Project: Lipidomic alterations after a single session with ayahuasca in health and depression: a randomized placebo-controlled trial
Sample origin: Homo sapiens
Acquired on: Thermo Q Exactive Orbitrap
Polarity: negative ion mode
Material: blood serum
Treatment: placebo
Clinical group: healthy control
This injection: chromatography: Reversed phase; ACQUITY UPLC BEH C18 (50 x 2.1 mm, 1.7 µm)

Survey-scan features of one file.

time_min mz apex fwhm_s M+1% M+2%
8.11 227.1653 1.9e5 23 - -
8.11 312.2989 1.2e5 8 - -
8.11 146.9690 1.1e5 7 - -
8.11 125.0431 9.0e4 9 - -
8.11 294.1789 8.7e4 8 - -
8.13 548.2574 3.5e5 38 - -
8.13 687.5719 2.5e5 47 - -
8.13 117.0723 8.0e4 10 - -
8.14 414.8866 2.5e5 64 - -
8.14 685.6001 1.9e5 17 - -
8.14 243.1237 1.4e5 23 - -
8.14 178.1238 7.9e4 7 - -
8.15 336.9098 2.0e5 32 - -
8.16 359.1710 1.8e5 27 - -
8.16 396.9834 1.2e5 7 - -
8.16 255.9490 1.1e5 9 - -
8.16 468.0137 9.8e4 10 - -
8.16 255.9607 8.6e4 10 - -
8.18 569.2228 2.0e5 14 - -
8.18 495.3369 1.8e5 10 - -
8.18 816.5757 1.7e5 19 - -
8.18 202.0296 1.7e5 4 - -
8.18 140.9723 1.5e5 38 - -
8.18 415.2328 1.4e5 4 - -
8.18 118.9183 1.3e5 24 - -
8.18 227.0925 1.1e5 11 - -
8.18 383.2805 9.8e4 7 - -
8.19 369.3011 1.9e5 26 - -
8.19 215.1289 1.6e5 57 - -
8.19 373.1864 1.6e5 27 - -
8.19 257.2398 1.4e5 12 - -
8.19 440.2502 1.1e5 13 - -
8.19 408.8695 1.1e5 11 - -
8.19 225.1130 1.1e5 8 - -
8.19 112.9823 1.1e5 7 - -
8.19 443.2282 1.0e5 11 - -
8.19 561.4507 9.8e4 7 - -
8.20 597.2179 2.5e5 43 - -
8.20 257.1396 1.4e5 15 - -
8.20 113.0608 1.4e5 24 - -
8.20 405.2132 1.3e5 11 - -
8.20 155.1077 1.3e5 17 - -
8.21 857.5186 2.1e5 4 57 -
8.21 112.0016 1.5e5 15 - -
8.21 327.2539 1.4e5 22 - -
8.21 565.2673 1.2e5 10 - -
8.21 213.0153 1.2e5 8 - -
8.21 568.2253 1.1e5 3 - -
8.21 393.2674 9.5e4 6 - -
8.23 465.2631 3.4e5 6 - -
8.23 387.2030 1.8e5 7 - -
8.23 763.5873 1.8e5 21 - -
8.23 299.1498 1.5e5 39 - -
8.23 180.0667 1.5e5 6 - -
8.24 211.1339 2.2e5 12 - -
8.24 243.1600 1.4e5 18 - -
8.24 516.3013 1.4e5 6 - -
8.24 301.1296 1.2e5 4 - -
8.24 224.9929 1.1e5 6 - -
8.24 684.5531 9.5e4 10 - -
8.25 842.5908 3.5e5 54 - -
8.25 418.9135 1.4e5 21 - -
8.25 183.0330 1.4e5 27 - -
8.25 192.1395 8.8e4 6 - -
8.26 445.2660 2.7e5 7 - -
8.26 465.5827 2.5e5 19 - -
8.26 315.1450 2.2e5 5 - -
8.26 833.5183 1.7e5 3 - -
8.26 412.8957 1.5e5 9 - -
8.26 331.1763 1.3e5 10 - -
8.26 256.9461 1.2e5 13 - -
8.26 390.2959 1.1e5 4 - -
8.26 187.1339 7.5e4 7 - -
8.27 242.2207 3.2e5 44 - -
8.27 522.2383 2.6e5 68 - -
8.27 336.9643 1.9e5 51 - -
8.27 403.2330 1.7e5 7 - -
8.27 329.1604 1.6e5 32 - -
8.27 345.2282 1.6e5 9 - -
8.27 731.4767 1.5e5 4 - -
8.27 216.0043 1.4e5 4 - -
8.27 331.1398 1.3e5 47 - -
8.27 417.2509 1.1e5 6 - -
8.29 228.0454 2.5e5 33 - -
8.29 377.0036 1.6e5 17 - -
8.29 463.3275 1.1e5 12 - -
8.30 465.4306 4.5e5 31 - -
8.30 565.2673 2.0e5 3 - -
8.30 246.9941 1.2e5 7 - -
8.30 375.2031 1.2e5 5 - -
8.30 549.2941 1.0e5 10 - -
8.31 407.2650 2.6e5 44 - -
8.31 717.4616 2.2e5 7 - -
8.31 843.5914 2.1e5 36 - -
8.31 543.3211 2.0e5 22 - -
8.31 411.3482 1.7e5 36 - -
8.31 300.0808 1.7e5 15 - -
8.31 793.5682 1.5e5 4 - -
8.31 397.3317 1.3e5 23 - -
8.31 231.0872 1.1e5 4 - -
